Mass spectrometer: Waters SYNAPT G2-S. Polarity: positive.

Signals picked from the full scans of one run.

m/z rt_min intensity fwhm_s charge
422.2362 0.14 2.7e3 8 -
369.2312 0.17 4.9e3 8 -
667.4223 0.17 3.7e3 6 -
563.3066 0.17 2.7e3 8 -
555.3180 0.17 2.5e3 8 -
414.2149 0.21 3.4e3 8 -
679.4509 0.21 3.0e3 6 -
157.0847 0.23 2.3e3 7 -
515.4127 0.26 7.1e4 6 1
537.3946 0.26 5.2e4 6 1
553.3697 0.26 2.1e4 6 1
607.5657 0.26 2.0e4 9 1
579.5344 0.26 1.8e4 7 1
647.4585 0.26 1.0e4 5 -
532.4395 0.26 9.6e3 7 -
663.4540 0.28 6.4e3 9 -
550.6281 0.33 1.8e4 12 1
341.1782 0.33 6.2e3 15 -
311.1672 0.36 8.1e4 10 1
338.1830 0.36 3.3e4 11 -
357.2089 0.36 1.8e4 11 -
666.6024 0.36 1.2e4 13 -
336.1700 0.36 1.2e4 14 -
640.5857 0.36 1.1e4 12 -
342.1756 0.36 9.5e3 15 -
571.2928 0.36 9.0e3 7 -
668.4657 0.36 8.0e3 15 -
522.5971 0.36 7.4e3 12 -
455.0824 0.36 7.2e3 8 -
371.2260 0.36 6.9e3 19 -
655.4583 0.36 6.1e3 15 -
449.1574 0.36 6.0e3 23 -
308.9000 0.36 5.7e3 8 -
613.4104 0.36 5.6e3 23 -
364.1948 0.36 5.5e3 19 -
325.1831 0.36 5.4e3 7 -
459.2406 0.38 4.8e5 13 1
246.8631 0.38 3.5e5 8 1
431.2094 0.38 3.1e5 13 1
113.9645 0.38 2.0e5 14 1
127.9802 0.38 1.7e5 13 1
145.9908 0.38 1.5e5 14 1
393.1365 0.38 1.3e5 9 1
97.9695 0.38 1.2e5 13 1
141.9594 0.38 1.2e5 14 1
352.1939 0.38 9.7e4 11 1
380.2248 0.38 9.2e4 10 1
559.1650 0.38 8.5e4 8 1
337.1829 0.38 8.4e4 11 -
339.1983 0.38 7.1e4 10 1
118.9798 0.38 7.0e4 11 -
413.2350 0.38 7.0e4 10 1
264.8735 0.38 7.0e4 8 -
116.9727 0.38 6.8e4 10 -
531.1334 0.38 6.3e4 8 1
519.2404 0.38 6.0e4 8 1
294.9983 0.38 5.1e4 10 1
385.2037 0.38 5.0e4 13 1
244.8678 0.38 4.2e4 8 -
518.9864 0.38 4.1e4 9 1
669.4730 0.38 3.5e4 15 1
463.2375 0.38 3.3e4 13 1
98.9621 0.38 3.3e4 10 -
263.9023 0.38 3.2e4 10 -
457.2458 0.38 3.0e4 13 -
218.8681 0.38 3.0e4 9 -
170.1097 0.38 2.9e4 13 -
515.1361 0.38 2.9e4 9 1
370.2046 0.38 2.7e4 15 -
310.9933 0.38 2.7e4 13 -
118.9682 0.38 2.5e4 14 -
743.5108 0.38 2.5e4 13 1
318.7931 0.38 2.4e4 8 -
287.8894 0.38 2.4e4 8 -
408.7884 0.38 2.4e4 9 -
435.2058 0.38 2.2e4 10 1
498.1231 0.38 2.2e4 8 -
532.9657 0.38 2.2e4 9 -
413.1995 0.38 2.2e4 11 -
641.4428 0.38 2.2e4 14 1
232.8840 0.38 2.2e4 9 -
398.2352 0.38 2.0e4 14 -
290.8892 0.38 2.0e4 11 -
697.5055 0.38 2.0e4 13 1
267.2690 0.38 1.9e4 33 -
363.7904 0.38 1.9e4 8 -
86.9535 0.38 1.9e4 14 -
771.5421 0.38 1.9e4 13 -
457.0972 0.38 1.8e4 7 -
282.8839 0.38 1.8e4 9 -
282.2797 0.38 1.8e4 20 -
250.8593 0.38 1.8e4 8 -
202.8733 0.38 1.8e4 8 -
526.1555 0.38 1.7e4 8 -
119.0863 0.38 1.5e4 16 -
485.1285 0.38 1.5e4 7 -
441.2301 0.38 1.5e4 14 -
513.1034 0.38 1.5e4 14 -
201.8655 0.38 1.4e4 13 -
181.0658 0.38 1.4e4 13 -
